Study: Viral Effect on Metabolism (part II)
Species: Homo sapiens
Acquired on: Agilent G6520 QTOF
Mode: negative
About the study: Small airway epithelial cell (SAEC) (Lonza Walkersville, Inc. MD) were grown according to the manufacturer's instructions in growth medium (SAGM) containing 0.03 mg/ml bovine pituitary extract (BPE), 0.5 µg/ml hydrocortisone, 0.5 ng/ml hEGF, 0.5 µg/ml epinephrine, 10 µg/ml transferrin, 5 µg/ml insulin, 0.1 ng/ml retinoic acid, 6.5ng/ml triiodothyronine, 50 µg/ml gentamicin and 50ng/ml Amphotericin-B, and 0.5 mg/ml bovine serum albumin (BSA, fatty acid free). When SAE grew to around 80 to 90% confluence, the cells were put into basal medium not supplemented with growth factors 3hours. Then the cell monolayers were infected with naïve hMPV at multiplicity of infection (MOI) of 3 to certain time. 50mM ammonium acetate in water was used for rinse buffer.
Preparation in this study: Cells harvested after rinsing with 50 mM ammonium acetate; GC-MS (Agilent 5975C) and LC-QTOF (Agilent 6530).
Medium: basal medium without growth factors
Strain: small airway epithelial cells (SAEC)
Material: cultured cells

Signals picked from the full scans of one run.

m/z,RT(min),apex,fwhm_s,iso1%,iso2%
448.273,22.65,1.0e3,11,-,-
176.930,22.67,2.1e3,147,-,-
209.069,22.67,1.7e3,34,-,-
398.862,22.67,1.2e3,61,-,-
294.888,22.69,1.2e3,24,-,-
132.999,22.70,1.1e3,6,-,-
337.897,22.72,3.1e3,80,-,-
249.022,22.74,2.4e3,39,-,-
134.971,22.77,1.5e3,23,-,-
293.891,22.77,1.3e3,42,-,-
605.996,22.77,1.0e3,56,-,-
881.025,22.79,1.4e3,340,-,-
435.282,22.79,1.4e3,19,-,-
271.026,22.80,1.7e3,39,-,-
398.866,22.80,1.2e3,20,-,-
196.992,22.82,1.1e3,32,-,-
338.896,22.84,2.2e3,86,-,-
473.274,22.84,1.3e3,20,-,-
434.970,22.84,1.1e3,19,-,-
192.070,22.84,9.9e2,41,-,-
177.042,22.85,3.1e3,292,-,-
176.978,22.85,1.1e3,18,-,-
168.964,22.85,1.0e3,27,-,-
198.954,22.87,1.8e3,72,-,-
288.913,22.87,1.4e3,23,-,-
310.901,22.89,2.9e3,108,-,-
780.028,22.89,1.2e3,104,-,-
474.840,22.90,2.8e3,52,-,-
263.037,22.90,1.4e3,55,-,-
318.888,22.90,1.2e3,46,-,-
318.265,22.90,1.0e3,8,-,-
247.056,22.92,2.9e3,51,-,-
253.072,22.92,1.4e3,11,-,-
254.905,22.92,1.2e3,28,-,-
227.199,22.92,9.9e2,6,-,-
286.912,22.94,3.1e3,39,-,-
255.024,22.94,1.1e3,22,-,-
364.889,22.94,1.0e3,62,-,-
214.913,22.95,1.6e3,29,-,-
459.311,22.95,1.5e3,24,-,-
1062.017,22.95,1.1e3,81,-,-
271.082,22.95,1.0e3,7,-,-
285.046,22.97,3.7e3,171,21,-
156.947,22.97,3.7e3,171,-,-
253.020,22.97,3.1e3,179,-,-
440.871,22.97,2.2e3,66,-,-
257.924,22.97,2.2e3,132,-,-
518.847,22.97,1.5e3,57,-,-
395.867,22.97,1.4e3,57,-,-
294.891,22.97,1.2e3,9,-,-
312.987,22.99,1.3e3,31,-,-
370.867,22.99,1.2e3,45,-,-
456.831,22.99,1.1e3,47,-,-
412.822,22.99,1.0e3,26,-,-
233.924,23.00,2.7e3,124,-,-
1030.013,23.00,1.8e3,500,-,-
398.861,23.00,1.3e3,13,-,-
434.971,23.00,1.0e3,8,-,-
192.903,23.02,2.4e3,174,-,-
380.902,23.02,1.3e3,28,-,-
475.841,23.02,1.1e3,47,-,-
186.975,23.04,2.5e3,54,-,-
274.881,23.04,1.8e3,97,-,-
116.995,23.04,1.0e3,6,-,-
518.878,23.09,1.5e3,5,-,-
459.340,23.09,1.4e3,6,-,-
260.936,23.09,1.3e3,6,-,-
156.958,23.10,3.6e3,6,-,-
397.888,23.10,2.0e3,5,-,-
157.135,23.10,1.4e3,5,-,-
294.909,23.10,1.3e3,4,-,-
215.048,23.10,1.2e3,6,-,-
432.292,23.10,1.1e3,6,-,-
345.035,23.10,1.1e3,6,-,-
176.987,23.10,1.1e3,6,-,-
171.150,23.10,1.1e3,5,-,-
310.920,23.12,3.4e3,6,-,-
253.036,23.12,3.4e3,6,-,-
138.950,23.12,2.9e3,6,-,-
338.917,23.12,2.9e3,5,-,-
475.869,23.12,1.5e3,4,-,-
434.998,23.12,1.2e3,5,34,-
473.874,23.12,1.1e3,5,-,-
581.402,23.14,2.8e3,5,42,-
192.917,23.14,2.5e3,6,-,-
283.282,23.14,2.4e3,6,-,-
176.943,23.14,1.9e3,6,-,-
209.084,23.14,1.5e3,5,-,-
174.072,23.14,1.4e3,6,-,-
198.970,23.14,1.3e3,6,-,-
534.840,23.14,1.2e3,6,-,-
208.949,23.15,2.9e3,6,-,-
390.278,23.15,2.2e3,6,-,-
352.879,23.15,1.8e3,6,-,-
881.026,23.20,1.7e3,55,-,-
434.967,23.20,1.4e3,8,-,-
365.251,23.20,1.1e3,19,-,-
473.281,23.22,1.2e3,22,-,-
196.903,23.22,1.2e3,6,-,-
253.072,23.24,1.4e3,5,-,-
198.955,23.25,1.9e3,76,-,-
476.841,23.25,1.0e3,11,-,-
132.996,23.27,1.1e3,88,-,-
294.891,23.29,1.4e3,7,-,-
276.221,23.30,1.2e3,77,-,-
176.978,23.30,1.1e3,15,-,-
476.334,23.32,1.3e3,156,-,-
168.962,23.32,1.2e3,9,-,-
263.035,23.34,1.4e3,13,-,-
271.080,23.35,1.0e3,15,-,-
196.994,23.37,1.3e3,47,-,-
318.262,23.37,1.3e3,42,-,-
205.054,23.37,1.1e3,31,-,-
275.105,23.40,9.9e2,24,-,-
345.013,23.42,1.1e3,24,-,-
263.039,23.49,1.5e3,18,-,-
297.028,23.49,1.1e3,28,-,-
288.909,23.50,2.0e3,10,-,-
591.333,23.50,1.0e3,28,-,-
461.290,23.54,1.1e3,37,-,-
253.069,23.55,1.6e3,36,-,-
288.913,23.55,1.6e3,13,-,-
167.025,23.57,1.3e3,112,-,-
957.969,23.60,1.6e3,4,-,-
311.168,23.62,1.2e3,15,-,-
119.136,23.62,1.2e3,99,-,-
132.936,23.65,2.9e3,231,-,-
395.870,23.65,1.6e3,11,-,-
476.842,23.65,1.2e3,14,-,-
473.274,23.65,1.2e3,34,-,-
500.837,23.65,9.8e2,31,-,-
397.864,23.69,2.7e3,203,-,-
288.909,23.69,1.7e3,7,-,-
271.028,23.70,2.2e3,83,-,-
450.316,23.70,1.3e3,20,-,-
176.975,23.70,1.2e3,17,-,-
263.041,23.72,1.6e3,5,-,-
253.217,23.74,3.2e3,8,-,-
281.248,23.74,3.1e3,4,-,-
241.217,23.74,3.0e3,4,-,-
337.235,23.74,2.9e3,17,-,-
227.201,23.74,2.7e3,11,-,-
311.171,23.74,1.8e3,4,-,-
691.975,23.74,1.8e3,8,-,-
325.183,23.74,1.6e3,8,-,-
269.248,23.74,1.3e3,9,-,-
1174.214,23.74,1.3e3,9,-,-
807.997,23.74,1.1e3,10,-,-
214.914,23.75,1.9e3,51,-,-
116.997,23.77,1.1e3,7,-,-
441.871,23.77,1.0e3,54,-,-
275.106,23.79,1.0e3,13,-,-
285.097,23.82,3.3e3,44,-,-
176.930,23.82,2.3e3,56,-,-
195.033,23.82,1.2e3,41,-,-
456.831,23.84,2.0e3,197,-,-
780.027,23.84,1.1e3,227,-,-
114.926,23.85,1.4e3,210,-,-
408.280,23.87,1.9e3,121,-,-
318.886,23.89,1.6e3,48,-,-
356.994,23.92,2.3e3,51,-,-
275.106,23.92,1.2e3,92,-,-
263.036,23.94,1.4e3,12,-,-
461.284,23.94,1.0e3,22,-,-
186.975,23.95,2.6e3,72,-,-
434.970,23.95,1.5e3,204,-,-
440.871,24.04,2.6e3,207,-,-
380.903,24.04,1.6e3,71,-,-
439.874,24.04,1.3e3,84,-,-
196.905,24.04,1.2e3,28,-,-
288.912,24.05,2.0e3,21,-,-
412.823,24.05,1.5e3,57,-,-
347.011,24.05,1.0e3,17,-,-
450.314,24.05,1.0e3,37,-,-
297.027,24.09,1.2e3,26,-,-
325.018,24.09,1.0e3,32,-,-
391.248,24.12,1.0e3,50,-,-
473.279,24.14,1.1e3,38,-,-
192.903,24.15,2.5e3,220,-,-
518.848,24.15,2.0e3,201,-,-
578.814,24.17,1.3e3,196,-,-
116.999,24.17,1.1e3,20,-,-
255.021,24.17,1.0e3,16,-,-
260.919,24.19,1.6e3,71,-,-
271.082,24.19,1.0e3,18,-,-
605.997,24.20,1.1e3,177,-,-
591.336,24.20,1.0e3,36,-,-
288.912,24.22,1.6e3,9,-,-
461.291,24.24,1.1e3,11,-,-
247.058,24.25,2.8e3,10,-,-
318.887,24.25,1.4e3,35,-,-
439.876,24.29,1.0e3,12,-,-
176.979,24.30,1.3e3,29,-,-
330.997,24.32,1.5e3,87,-,-
286.047,24.39,1.3e3,27,-,-
253.070,24.40,1.7e3,23,-,-
196.905,24.40,1.2e3,7,-,-
380.901,24.44,1.1e3,9,-,-
448.985,24.45,1.1e3,68,-,-
380.905,24.47,1.3e3,11,-,-
293.890,24.49,2.2e3,81,-,-
473.844,24.49,1.3e3,186,-,-
176.930,24.50,2.3e3,66,-,-
435.288,24.50,1.3e3,21,-,-
196.905,24.54,1.4e3,11,-,-
423.274,24.55,1.1e3,128,-,-
216.916,24.55,1.0e3,31,-,-
270.883,24.57,1.8e3,21,-,-
293.892,24.59,1.8e3,8,-,-
459.310,24.59,1.6e3,110,-,-
435.284,24.59,1.3e3,57,-,-
195.033,24.60,1.4e3,50,-,-
253.066,24.62,1.3e3,9,-,-
398.862,24.65,2.3e3,186,-,-
174.059,24.67,2.1e3,179,-,-
196.908,24.67,1.7e3,32,-,-
330.999,24.67,1.3e3,8,-,-
121.130,24.67,1.3e3,94,-,-
500.839,24.67,1.1e3,65,-,-
552.816,24.69,9.9e2,42,-,-
98.952,24.72,2.0e3,205,-,-
253.070,24.72,1.5e3,13,-,-
116.997,24.72,1.2e3,12,-,-
276.223,24.72,1.0e3,49,-,-
255.023,24.74,1.1e3,56,-,-
196.993,24.75,1.4e3,55,-,-
195.029,24.77,1.0e3,9,-,-
176.979,24.77,1.0e3,27,-,-
984.007,24.79,1.1e3,10,-,-
337.234,24.79,1.0e3,22,-,-
288.911,24.82,2.0e3,54,-,-
198.955,24.82,1.4e3,124,-,-
134.971,24.87,1.8e3,167,-,-
461.288,24.87,1.1e3,33,-,-
249.023,24.89,2.5e3,114,-,-
294.889,24.89,1.9e3,23,-,-
263.038,24.89,1.6e3,63,-,-
330.997,24.89,1.2e3,16,-,-
311.901,24.89,1.1e3,102,-,-
534.807,24.92,2.2e3,196,-,-
270.933,24.92,1.1e3,62,-,-
256.236,24.95,2.2e3,28,-,-
983.994,24.95,1.7e3,36,-,-
260.919,24.95,1.6e3,52,-,-
475.298,24.95,1.1e3,44,-,-
337.235,24.95,1.0e3,51,-,-
1034.992,24.95,1.0e3,29,-,-
380.902,24.99,1.4e3,93,-,-
473.280,24.99,1.2e3,42,-,-
432.268,24.99,1.0e3,12,-,-
461.294,25.00,1.1e3,12,-,-
254.908,25.04,1.5e3,18,-,-
271.076,25.04,1.1e3,8,-,-
276.220,25.04,1.0e3,15,-,-
475.841,25.05,1.9e3,196,-,-
364.238,25.05,1.0e3,10,-,-
297.027,25.09,1.2e3,49,-,-
202.053,25.09,1.0e3,113,-,-
318.887,25.12,1.5e3,124,27,-
356.994,25.14,2.2e3,162,-,-
176.979,25.14,1.2e3,20,-,-
196.994,25.19,1.3e3,32,-,-
591.337,25.19,1.1e3,72,-,-
204.915,25.20,1.1e3,6,-,-
352.857,25.24,2.7e3,212,-,-
259.921,25.24,2.0e3,212,-,-
249.025,25.25,2.4e3,13,-,-
370.867,25.27,2.7e3,180,-,-
390.251,25.27,1.6e3,16,-,-
167.026,25.27,1.3e3,4,-,-
263.039,25.29,1.5e3,45,-,-
288.910,25.30,2.3e3,84,-,-
116.997,25.30,1.0e3,11,-,-
274.881,25.32,2.7e3,198,-,-
312.900,25.32,1.2e3,62,-,-
176.928,25.34,2.1e3,5,-,-
270.881,25.34,2.0e3,222,-,-
286.047,25.35,1.4e3,54,-,-
155.061,25.35,1.2e3,137,-,-
255.023,25.39,1.3e3,43,-,-
439.875,25.40,1.2e3,125,-,-
176.931,25.42,2.4e3,17,-,-
325.024,25.42,1.0e3,14,-,-
459.309,25.44,1.6e3,73,-,-
254.905,25.44,1.5e3,219,-,-
380.900,25.47,1.3e3,13,-,-
408.280,25.50,1.7e3,68,-,-
260.919,25.50,1.4e3,89,-,-
338.896,25.54,3.3e3,208,-,-
134.970,25.54,1.5e3,16,-,-
430.833,25.54,1.1e3,67,-,-
358.879,25.55,2.0e3,212,-,-
476.327,25.55,1.2e3,11,-,-
297.027,25.57,1.1e3,51,-,-
354.856,25.59,1.0e3,92,-,-
196.905,25.62,1.9e3,32,-,-
94.981,25.62,1.1e3,146,-,-
435.283,25.64,1.6e3,33,-,-
609.350,25.65,1.2e3,126,-,-
364.888,25.67,1.3e3,96,-,-
461.290,25.67,1.1e3,12,-,-
205.053,25.69,1.1e3,75,-,-
983.999,25.70,1.2e3,52,-,-
176.931,25.74,2.1e3,72,-,-
276.222,25.74,1.0e3,23,-,-
132.996,25.74,1.0e3,28,-,-
395.867,25.75,2.2e3,199,-,-
155.060,25.75,1.2e3,26,-,-
476.839,25.77,1.4e3,187,-,-
257.924,25.79,2.7e3,219,-,-
195.033,25.82,1.3e3,81,-,-
337.234,25.84,1.1e3,21,-,-
196.994,25.87,1.4e3,53,-,-
412.824,25.90,1.8e3,144,-,-
249.023,25.94,2.4e3,34,-,-
476.336,25.95,1.3e3,14,-,-
176.975,25.95,1.1e3,12,-,-
263.038,25.99,1.6e3,32,-,-
325.020,26.02,1.3e3,74,-,-
414.872,26.05,2.3e3,198,-,-
247.053,26.10,3.0e3,18,-,-
116.998,26.12,1.3e3,15,-,-
120.037,26.14,2.7e3,70,-,-
168.964,26.15,1.4e3,62,-,-
286.050,26.19,1.1e3,13,-,-
176.979,26.20,1.2e3,22,-,-
134.972,26.22,1.5e3,62,-,-
196.908,26.22,1.4e3,16,-,-
476.329,26.22,1.2e3,31,-,-
255.024,26.24,9.8e2,17,-,-
132.998,26.25,1.2e3,28,-,-
121.130,26.27,1.2e3,5,-,-
592.328,26.27,1.1e3,20,-,-
204.912,26.27,1.1e3,50,-,-
983.996,26.29,1.5e3,36,-,-
1034.990,26.29,1.2e3,72,-,-
398.865,26.30,1.7e3,17,-,-
167.025,26.30,1.0e3,25,-,-
174.061,26.32,2.0e3,11,-,-
418.253,26.32,9.9e2,34,-,-
489.283,26.34,9.9e2,19,-,-
288.912,26.35,2.1e3,12,-,-
345.013,26.35,1.5e3,158,-,-
216.918,26.35,1.1e3,20,-,-
155.061,26.37,1.3e3,22,-,-
430.833,26.37,1.1e3,50,39,-
234.923,26.39,3.4e3,216,-,-
196.905,26.40,1.4e3,25,-,-
311.902,26.42,1.3e3,65,-,-
205.055,26.42,1.0e3,17,-,-
195.033,26.42,1.0e3,9,-,-
287.913,26.42,9.9e2,43,-,-
121.130,26.44,1.1e3,28,-,-
364.889,26.45,1.5e3,53,-,-
270.935,26.45,1.1e3,30,-,-
294.890,26.47,2.3e3,172,-,-
390.967,26.47,1.1e3,9,-,-
214.914,26.50,2.6e3,170,-,-
293.890,26.52,2.4e3,122,-,-
781.475,26.52,1.2e3,12,41,-
783.441,26.54,1.1e3,48,-,-
583.346,26.55,1.2e3,7,-,-
380.903,26.57,1.4e3,39,-,-
929.545,26.59,1.0e3,18,66,-
168.965,26.60,1.4e3,28,-,-
186.975,26.62,3.1e3,163,-,-
327.015,26.64,1.4e3,9,-,-
195.036,26.64,1.2e3,18,-,-
419.269,26.64,1.2e3,15,-,-
117.000,26.67,1.2e3,15,-,-
600.371,26.67,9.9e2,12,-,-
263.038,26.69,1.3e3,8,-,-
436.279,26.69,1.2e3,13,-,-
584.328,26.69,1.2e3,11,-,-
571.240,26.69,1.1e3,13,-,-
756.458,26.69,1.1e3,66,-,-
297.204,26.69,1.0e3,15,-,-
462.290,26.69,9.9e2,11,-,-
137.937,26.70,1.9e3,97,-,-
178.985,26.70,1.3e3,82,-,-
423.276,26.72,2.5e3,46,-,-
232.178,26.72,1.5e3,30,-,-
474.282,26.72,1.3e3,11,-,-
389.268,26.72,1.2e3,12,-,-
352.858,26.72,1.2e3,51,-,-
318.262,26.74,3.1e3,32,-,-
345.013,26.74,2.2e3,16,-,-
499.278,26.74,1.8e3,18,-,-
327.011,26.74,1.3e3,12,-,-
502.342,26.74,1.0e3,15,-,-
313.236,26.74,1.0e3,23,-,-
775.435,26.75,1.4e3,45,-,-
168.963,26.75,1.3e3,10,-,-
307.012,26.75,1.2e3,23,-,-
617.360,26.75,1.2e3,56,-,-
511.293,26.75,1.2e3,5,-,-
513.281,26.75,1.1e3,9,-,-
419.274,26.77,2.1e3,23,-,-
286.049,26.77,1.8e3,30,-,-
287.222,26.77,1.3e3,33,-,-
